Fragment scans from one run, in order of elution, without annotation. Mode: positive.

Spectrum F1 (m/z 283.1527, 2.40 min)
mz,intensity
99.051,10
111.117,11
127.077,9
129.093,9
131.083,9
141.090,8
145.101,9
147.047,9
149.089,14
167.111,10
173.096,10
177.126,9
183.090,9
189.091,9
189.121,9
195.111,10
197.029,8
205.124,8
223.098,10
223.122,9
232.106,9
241.006,9
247.135,11
249.144,28
265.141,18
273.152,9
281.135,12
283.154,100

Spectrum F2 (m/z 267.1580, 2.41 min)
mz,intensity
101.061,29
109.063,27
110.097,34
139.971,25
143.104,33
145.097,26
148.083,29
151.074,36
154.059,29
159.076,28
163.115,27
165.091,30
167.107,27
185.135,27
188.092,40
190.134,26
195.011,37
209.078,44
210.125,30
213.129,29
216.061,34
225.110,35
238.979,25
241.111,36
249.110,29
249.147,48
251.158,33
267.156,100

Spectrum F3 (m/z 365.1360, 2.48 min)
mz,intensity
86.097,10
112.103,10
123.045,8
129.100,10
134.017,8
142.098,10
163.133,9
164.087,10
167.069,13
167.141,17
181.050,10
188.065,9
193.087,9
199.077,9
203.051,9
207.067,12
227.062,9
245.066,11
253.087,9
278.122,9
289.098,10
292.131,9
294.194,8
328.186,10
329.157,12
351.230,10
363.210,10
365.137,100

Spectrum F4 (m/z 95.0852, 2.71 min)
mz,intensity
95.048,13
95.087,100

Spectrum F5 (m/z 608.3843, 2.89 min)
mz,intensity
133.085,34
177.114,19
218.085,18
258.133,18
260.095,18
267.121,33
277.098,18
283.154,21
291.126,18
293.136,26
297.161,19
307.149,70
309.211,18
321.100,18
323.139,31
324.162,21
325.198,36
339.097,19
339.181,23
365.136,24
365.198,20
369.224,29
381.204,23
405.652,18
591.354,73
592.358,18
593.360,19
608.381,100

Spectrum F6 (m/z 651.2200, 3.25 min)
mz,intensity
164.076,4
188.111,5
209.114,7
267.161,6
307.149,14
309.164,9
313.132,4
335.185,19
336.187,6
337.104,100
337.162,9
337.201,5
338.106,37
339.110,10
339.173,10
340.113,5
351.180,6
351.217,6
365.134,5
367.208,6
369.220,5
375.118,5
393.096,5
405.181,7
409.213,8
453.288,4
482.156,5
586.496,5

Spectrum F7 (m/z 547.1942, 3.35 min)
mz,intensity
181.050,19
182.052,13
185.079,6
233.077,16
234.081,4
325.094,6
337.106,100
337.151,5
337.193,5
338.110,13
340.179,4
343.104,9

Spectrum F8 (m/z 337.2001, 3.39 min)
mz,intensity
95.048,21
99.047,26
99.083,20
111.040,19
120.077,21
122.074,20
133.110,21
149.060,19
165.060,19
193.153,20
221.081,40
243.161,25
245.205,34
247.054,20
262.144,27
271.168,19
277.178,21
283.196,25
300.184,31
301.123,26
315.186,19
318.081,23
319.178,29
320.220,29
321.169,26
321.210,26
335.183,83
337.197,100

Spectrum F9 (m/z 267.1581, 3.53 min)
mz,intensity
91.051,9
95.087,9
97.067,9
99.044,8
121.061,11
127.876,9
135.077,8
137.135,8
139.109,8
143.085,9
147.116,8
166.094,8
167.912,8
172.881,10
174.101,8
178.095,10
180.157,11
183.104,8
189.129,9
194.121,8
204.088,9
207.141,8
209.154,8
220.106,9
243.018,10
249.145,16
252.186,8
267.157,100

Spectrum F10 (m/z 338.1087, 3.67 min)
mz,intensity
99.079,12
107.051,12
125.098,20
127.079,12
137.096,15
143.002,12
151.075,13
153.094,13
165.127,12
167.076,13
182.988,12
185.040,13
193.122,14
195.150,12
230.151,13
233.151,12
237.115,13
243.130,17
247.089,13
249.146,20
255.137,12
303.186,12
309.114,13
317.118,23
321.207,14
336.220,18
336.260,17
338.109,100

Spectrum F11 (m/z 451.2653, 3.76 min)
mz,intensity
123.078,6
139.076,6
141.090,6
151.078,6
177.113,8
179.004,6
191.111,9
193.086,6
199.128,6
207.148,7
210.116,7
211.095,6
243.189,7
245.140,9
273.148,6
282.181,6
323.176,7
329.161,6
335.140,7
339.162,6
407.741,6
415.269,7
435.270,10
436.272,12
448.253,9
449.209,17
449.249,14
451.268,100

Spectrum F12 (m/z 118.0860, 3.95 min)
mz,intensity
89.061,21
118.086,100

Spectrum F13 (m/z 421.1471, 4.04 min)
mz,intensity
96.879,2
127.117,2
145.105,2
167.905,2
173.083,2
173.143,2
176.051,2
180.905,2
181.992,2
188.791,2
203.108,2
211.103,2
241.120,2
249.153,2
259.179,2
269.182,4
276.079,2
287.263,2
333.098,4
363.171,2
370.693,2
386.972,2
401.687,2
402.289,2
419.159,2
419.240,4
419.322,2
421.148,100

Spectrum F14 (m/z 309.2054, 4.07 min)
mz,intensity
119.045,42
123.045,36
127.075,39
127.113,36
131.087,47
135.113,41
157.069,47
165.191,40
167.069,36
177.168,38
193.153,57
196.109,38
206.167,37
218.088,41
231.181,36
233.092,72
245.187,47
251.162,38
275.206,52
289.139,47
290.184,44
290.212,42
291.198,58
292.169,49
293.214,49
307.188,75
307.232,39
309.209,100

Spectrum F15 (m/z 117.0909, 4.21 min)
mz,intensity
99.043,82
117.092,100

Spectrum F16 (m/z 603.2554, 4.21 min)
mz,intensity
83.049,6
95.086,6
101.061,6
175.123,6
183.139,6
184.106,6
196.137,5
199.131,6
261.108,37
261.152,6
262.111,11
267.088,6
293.137,6
326.084,5
348.151,5
349.198,6
365.135,100
365.191,15
366.142,22
367.206,8
391.211,12
393.178,5
406.225,6
468.303,6
515.349,7
549.329,6
600.233,6
601.325,7

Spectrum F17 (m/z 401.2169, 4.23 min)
mz,intensity
91.055,23
97.099,25
99.079,21
101.062,23
120.079,24
125.095,42
145.101,22
150.139,23
161.093,22
171.098,21
197.104,21
205.086,26
211.134,21
226.098,22
227.135,39
231.138,33
261.123,23
281.100,28
284.171,23
296.215,22
307.199,36
356.115,21
365.203,27
369.258,21
385.219,21
399.204,33
399.261,24
401.212,100

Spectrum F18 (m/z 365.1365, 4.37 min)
mz,intensity
122.098,8
123.040,7
134.102,8
135.083,8
135.122,7
137.054,7
139.110,6
141.092,7
155.109,7
164.071,8
164.135,7
167.073,18
183.103,15
184.074,16
184.136,7
211.103,9
223.133,8
228.096,7
252.205,7
255.131,7
279.141,7
305.129,8
307.188,7
323.241,8
346.181,7
346.211,7
363.185,7
365.136,100

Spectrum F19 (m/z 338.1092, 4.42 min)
mz,intensity
93.023,14
98.100,16
100.112,13
105.075,13
109.098,12
124.043,11
156.114,11
165.094,12
173.992,12
181.124,15
183.104,11
191.114,13
209.155,11
236.088,13
246.078,11
247.045,12
247.120,21
262.228,12
273.116,14
279.121,12
279.167,16
283.174,19
301.183,12
303.014,12
319.152,12
330.659,11
336.210,11
338.107,100

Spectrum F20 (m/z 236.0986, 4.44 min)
mz,intensity
81.067,30
109.103,21
113.094,24
119.088,17
125.097,42
127.072,28
132.080,21
155.062,36
163.036,27
163.073,35
164.828,3
165.023,25
192.099,22
209.048,21
220.142,28
227.056,55
227.094,24
236.098,100

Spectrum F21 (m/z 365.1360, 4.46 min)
mz,intensity
99.081,9
101.063,11
107.087,9
109.036,8
133.105,8
141.097,8
142.076,9
159.091,8
163.076,8
164.066,8
171.111,8
173.103,10
175.076,9
177.094,9
183.063,8
195.163,11
223.104,9
229.136,9
233.173,8
236.099,15
237.019,15
247.133,8
257.150,8
293.188,9
308.196,10
329.227,10
363.210,17
365.135,100

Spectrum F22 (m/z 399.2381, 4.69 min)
mz,intensity
95.085,41
105.035,32
125.097,56
127.107,31
133.104,30
151.071,48
177.126,30
179.139,50
193.160,30
197.168,31
201.135,36
211.134,100
223.012,31
227.129,78
247.177,67
249.114,29
268.197,32
296.185,53
317.174,47
367.207,51
381.227,44
382.263,35
383.229,37
397.181,31
397.220,32
397.246,42
397.271,36
399.234,50

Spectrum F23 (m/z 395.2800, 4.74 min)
mz,intensity
95.047,46
105.073,54
119.086,50
125.013,51
127.111,100
143.108,68
149.057,70
155.108,66
165.057,56
183.136,54
185.097,42
189.132,63
191.111,59
195.097,42
199.119,45
205.118,48
209.117,58
214.082,46
221.019,57
222.165,50
277.208,57
295.230,53
359.220,44
375.260,62
376.283,50
377.266,62
393.220,61
395.282,58

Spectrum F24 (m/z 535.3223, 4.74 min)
mz,intensity
98.056,15
123.078,16
125.095,24
172.104,16
183.099,23
209.113,16
213.112,16
217.141,15
245.139,23
249.149,17
261.109,19
294.200,15
337.109,24
349.235,24
369.230,18
394.227,25
419.244,21
420.239,20
477.283,37
481.296,17
482.296,22
500.301,17
501.246,22
517.313,17
519.326,19
528.322,16
533.310,100
535.319,94

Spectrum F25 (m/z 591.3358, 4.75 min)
mz,intensity
123.045,38
124.085,44
125.091,38
143.108,61
195.111,43
203.105,39
211.150,38
245.139,54
247.131,42
252.171,40
253.164,70
261.106,77
281.133,57
287.161,40
337.105,100
353.102,65
361.250,43
383.212,38
387.239,39
394.177,43
411.370,38
537.336,68
539.340,49
555.310,87
573.321,65
588.332,56
589.300,78
591.331,92

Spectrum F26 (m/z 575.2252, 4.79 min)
mz,intensity
95.050,32
101.063,13
155.112,13
174.133,15
183.115,19
213.111,39
227.129,22
239.142,18
257.154,12
261.110,59
261.167,12
262.111,30
319.194,16
335.217,18
337.105,100
338.110,42
365.135,57
366.138,31
387.200,17
413.214,13
425.253,17
441.203,37
520.327,14
537.246,16
558.348,14
559.354,14
572.390,12
573.303,43

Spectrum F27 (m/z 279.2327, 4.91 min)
mz,intensity
93.071,29
97.068,36
97.100,30
113.062,32
119.083,31
123.045,34
125.131,29
135.115,40
139.076,25
149.019,28
149.091,25
151.105,29
159.119,30
161.164,25
167.084,30
181.155,25
183.131,27
191.092,26
192.084,38
195.100,24
205.104,32
206.173,25
233.139,26
237.195,26
243.205,24
247.111,28
260.164,32
279.235,100

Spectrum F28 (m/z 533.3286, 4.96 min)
mz,intensity
97.100,38
111.080,43
125.093,50
143.104,28
175.099,47
189.113,100
227.128,44
231.121,28
245.132,59
261.117,32
277.184,43
286.175,29
333.206,30
335.174,28
337.106,34
345.222,49
373.220,91
387.235,56
415.237,36
475.257,28
477.319,32
497.306,36
513.549,31
515.324,52
516.333,45
517.311,30
519.320,34
531.349,52

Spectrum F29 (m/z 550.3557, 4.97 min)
mz,intensity
129.090,17
132.102,19
151.071,30
163.082,19
165.098,18
171.155,18
179.073,17
227.127,33
257.077,16
281.188,17
305.177,17
309.209,18
337.101,100
338.105,56
339.104,25
369.229,17
373.228,27
373.333,20
387.239,61
391.190,17
401.252,19
513.279,18
515.312,27
516.327,25
519.336,22
529.287,17
547.329,23
547.363,22

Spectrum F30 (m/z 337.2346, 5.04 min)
mz,intensity
95.047,28
96.049,23
99.039,25
109.065,25
121.101,25
125.062,31
125.093,27
137.060,24
147.887,23
149.065,24
153.091,27
158.045,23
158.107,26
159.051,25
181.084,24
194.129,25
203.175,23
211.102,25
261.141,23
279.150,25
281.087,26
284.195,25
299.708,24
300.218,23
303.159,39
322.226,31
335.219,36
337.234,100

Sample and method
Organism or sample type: Homo sapiens
Acquired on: maXis
Study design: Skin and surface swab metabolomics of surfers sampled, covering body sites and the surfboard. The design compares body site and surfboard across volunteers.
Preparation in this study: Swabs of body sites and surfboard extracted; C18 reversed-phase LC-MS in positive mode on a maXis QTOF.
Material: skin swab: Foot
Method: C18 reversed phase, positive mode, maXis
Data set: Surferbiome Ireland
